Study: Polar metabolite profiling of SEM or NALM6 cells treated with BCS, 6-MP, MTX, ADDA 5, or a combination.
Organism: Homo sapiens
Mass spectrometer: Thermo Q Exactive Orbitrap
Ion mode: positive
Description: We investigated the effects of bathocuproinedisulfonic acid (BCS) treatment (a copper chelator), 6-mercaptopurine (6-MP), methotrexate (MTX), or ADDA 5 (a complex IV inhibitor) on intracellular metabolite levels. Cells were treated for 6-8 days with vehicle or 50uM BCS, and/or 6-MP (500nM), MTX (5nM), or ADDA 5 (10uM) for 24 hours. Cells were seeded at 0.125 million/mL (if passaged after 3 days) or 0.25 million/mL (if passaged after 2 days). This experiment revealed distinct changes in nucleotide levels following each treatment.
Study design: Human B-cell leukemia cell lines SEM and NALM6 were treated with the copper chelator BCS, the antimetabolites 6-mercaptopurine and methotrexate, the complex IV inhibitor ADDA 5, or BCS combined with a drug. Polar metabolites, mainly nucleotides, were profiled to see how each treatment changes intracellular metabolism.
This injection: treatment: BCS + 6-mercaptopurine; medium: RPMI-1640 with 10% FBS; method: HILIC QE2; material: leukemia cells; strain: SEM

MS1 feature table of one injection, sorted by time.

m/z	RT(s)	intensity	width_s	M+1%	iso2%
120.044	6	8.9e5	87	-	-
144.982	6	2.1e5	8	-	-
119.082	7	1.5e6	8	-	-
136.087	7	1.4e6	6	-	-
126.093	7	3.3e5	8	-	-
354.987	7	1.5e5	59	-	-
124.051	9	6.3e5	11	-	-
152.016	9	4.5e5	29	-	-
157.097	9	1.4e5	9	-	-
124.082	10	1.6e6	14	-	-
136.039	10	7.6e5	139	-	-
210.135	12	4.1e5	29	-	-
124.080	12	3.8e5	12	-	-
216.124	12	2.7e5	8	-	-
234.135	12	2.2e5	8	-	-
224.150	12	2.0e5	8	-	-
181.145	12	1.5e5	9	-	-
277.140	12	1.4e5	27	-	-
99.068	13	4.9e5	11	-	-
101.035	15	1.7e6	6	-	-
124.082	15	1.7e6	35	-	-
115.050	15	1.5e6	9	-	-
76.039	15	1.5e6	8	-	-
119.082	15	1.4e6	9	-	-
124.093	15	1.1e6	12	-	-
74.060	15	9.4e5	18	-	-
115.087	15	8.0e5	11	-	-
100.087	15	7.4e5	9	-	-
95.060	15	7.0e5	18	-	-
86.084	15	6.1e5	5	-	-
99.092	15	6.1e5	11	-	-
124.094	15	5.3e5	24	-	-
96.068	15	5.0e5	11	-	-
85.073	15	2.6e5	12	-	-
721.506	15	2.4e5	8	-	-
90.055	15	2.3e5	18	-	-
663.452	15	2.3e5	11	-	-
86.079	16	1.4e6	11	-	-
98.075	16	3.8e5	12	-	-
98.068	16	3.5e5	20	-	-
105.045	16	1.9e5	26	-	-
154.080	16	1.7e5	32	-	-
461.358	18	2.2e5	9	-	-
99.068	19	4.3e5	6	-	-
80.049	19	2.8e5	15	-	-
119.086	21	4.6e5	9	-	-
191.129	22	2.3e5	35	-	-
247.166	22	1.6e5	30	-	-
86.084	25	7.2e5	14	-	-
100.087	25	5.0e5	8	-	-
155.129	25	3.5e5	32	-	-
154.134	25	1.8e5	42	-	-
72.081	25	1.7e5	9	-	-
233.151	27	4.6e5	29	-	-
272.161	27	2.3e5	17	-	-
258.146	27	2.2e5	21	-	-
233.114	27	2.2e5	23	-	-
133.079	27	1.9e5	86	-	-
265.140	27	1.7e5	14	-	-
205.108	27	1.7e5	18	-	-
276.156	27	1.7e5	17	-	-
274.141	27	1.6e5	23	-	-
251.125	27	1.5e5	41	-	-
125.107	27	1.5e5	18	-	-
114.103	28	4.8e5	32	-	-
113.071	30	1.7e6	9	-	-
139.098	30	1.7e6	39	-	-
99.079	30	1.6e6	6	-	-
115.050	30	1.5e6	6	-	-
112.051	30	1.5e6	6	-	-
87.055	30	1.4e6	21	-	-
115.087	30	1.2e6	12	-	-
107.060	30	1.1e6	6	-	-
98.048	30	9.4e5	8	-	-
124.051	30	9.1e5	23	-	-
130.098	30	8.7e5	9	-	-
109.076	30	8.6e5	30	-	-
99.092	30	8.6e5	12	-	-
72.068	30	6.6e5	9	-	-
75.055	30	6.1e5	18	-	-
96.056	30	5.9e5	8	-	-
84.044	30	4.9e5	12	-	-
98.075	30	4.5e5	8	-	-
144.113	30	4.4e5	6	-	-
111.079	30	4.3e5	30	-	-
460.203	30	3.9e5	6	-	-
90.055	30	3.8e5	8	-	-
86.073	30	3.0e5	17	-	-
124.077	30	2.5e5	38	-	-
124.098	30	2.3e5	20	-	-
144.175	30	2.1e5	21	-	-
82.065	30	1.9e5	48	-	-
197.123	30	1.9e5	98	-	-
237.146	30	1.6e5	42	-	-
119.082	33	1.6e6	15	-	-
89.071	33	4.5e5	21	-	-
124.124	33	2.8e5	26	-	-
104.090	33	1.5e5	44	-	-
124.071	33	1.5e5	26	-	-
217.119	34	4.6e5	35	-	-
170.092	34	3.6e5	18	-	-
245.151	34	2.6e5	18	-	-
232.119	34	2.2e5	8	-	-
137.107	34	1.8e5	36	-	-
236.150	34	1.6e5	12	-	-
160.072	34	1.5e5	21	-	-
151.106	34	1.5e5	30	-	-
102.066	36	5.0e5	24	-	-
145.097	36	2.5e5	18	-	-
103.050	36	1.8e5	21	-	-
114.055	36	1.6e5	29	-	-
111.067	40	1.8e6	6	-	-
101.035	40	1.5e6	5	-	-
115.050	40	1.4e6	6	-	-
76.039	40	1.4e6	8	-	-
107.060	40	1.2e6	6	-	-
100.087	40	9.6e5	6	-	-
197.103	40	9.4e5	124	-	-
99.092	40	7.1e5	6	-	-
237.196	40	4.6e5	14	-	-
86.060	40	3.0e5	39	-	-
421.335	40	2.0e5	26	-	-
506.257	40	1.6e5	20	-	-
444.379	40	1.4e5	12	-	-
119.090	40	1.4e5	21	-	-
176.106	42	2.0e5	41	-	-
195.135	42	1.9e5	71	-	-
209.103	43	2.3e5	26	-	-
680.478	43	1.6e5	14	-	-
74.096	45	5.6e5	17	-	-
91.050	45	1.7e5	20	-	-
263.125	45	1.6e5	51	-	-
147.080	45	1.5e5	27	-	-
180.113	45	1.4e5	9	-	-
101.035	48	1.7e6	14	-	-
115.050	48	1.6e6	6	-	-
100.087	48	1.1e6	15	-	-
380.167	48	2.2e5	14	-	-
107.060	49	1.4e6	5	-	-
98.067	49	1.5e5	18	-	-
205.120	52	2.5e5	20	-	-
98.068	54	3.8e5	14	-	-
105.045	54	2.4e5	17	-	-
113.107	55	5.9e5	6	-	-
110.060	55	2.8e5	8	-	-
80.049	55	2.6e5	27	-	-
109.063	55	1.5e5	15	-	-
115.050	57	1.5e6	8	-	-
115.087	57	1.3e6	8	-	-
119.082	57	9.8e5	9	-	-
99.092	57	8.4e5	9	-	-
112.063	57	1.4e5	15	-	-
124.101	60	2.8e5	12	-	-
139.074	61	1.8e6	21	-	-
99.079	61	1.5e6	12	-	-
149.095	61	4.2e5	18	-	-
98.076	61	2.3e5	18	-	-
164.921	61	1.5e5	18	-	-
100.087	66	7.4e5	8	-	-
721.505	66	4.2e5	8	-	-
663.452	66	3.6e5	11	-	-
399.250	66	1.7e5	12	-	-
680.478	66	1.6e5	8	-	-
124.051	67	7.8e5	38	-	-
179.027	67	2.6e5	20	-	-
76.039	69	1.5e6	9	-	-
95.024	69	1.6e5	24	-	-
115.050	70	1.8e6	11	-	-
112.051	70	1.7e6	21	-	-
124.082	70	1.7e6	24	-	-
107.060	70	1.5e6	14	-	-
119.082	70	1.3e6	11	-	-
87.055	70	1.3e6	11	-	-
82.053	70	1.2e6	17	-	-
115.087	70	1.1e6	11	-	-
99.092	70	8.7e5	9	-	-
99.068	70	6.9e5	21	-	-
95.060	70	6.9e5	11	-	-
96.068	70	6.6e5	9	-	-
72.068	70	6.5e5	21	-	-
96.056	70	5.7e5	14	-	-
97.063	70	5.0e5	23	-	-
144.077	70	4.7e5	9	-	-
108.056	70	4.2e5	9	-	-
111.079	70	3.3e5	24	-	-
90.055	70	3.1e5	6	-	-
100.039	70	3.0e5	15	-	-
158.092	72	8.7e5	11	-	-
144.113	72	3.8e5	14	-	-
222.099	72	2.7e5	17	-	-
205.108	72	2.3e5	11	-	-
198.087	72	2.1e5	11	-	-
226.130	72	2.0e5	38	-	-
159.067	72	1.8e5	38	-	-
166.061	72	1.8e5	17	-	-
127.061	72	1.7e5	32	-	-
186.087	72	1.7e5	38	-	-
207.088	72	1.7e5	17	-	-
261.109	72	1.5e5	27	-	-
162.090	73	2.3e5	9	-	-
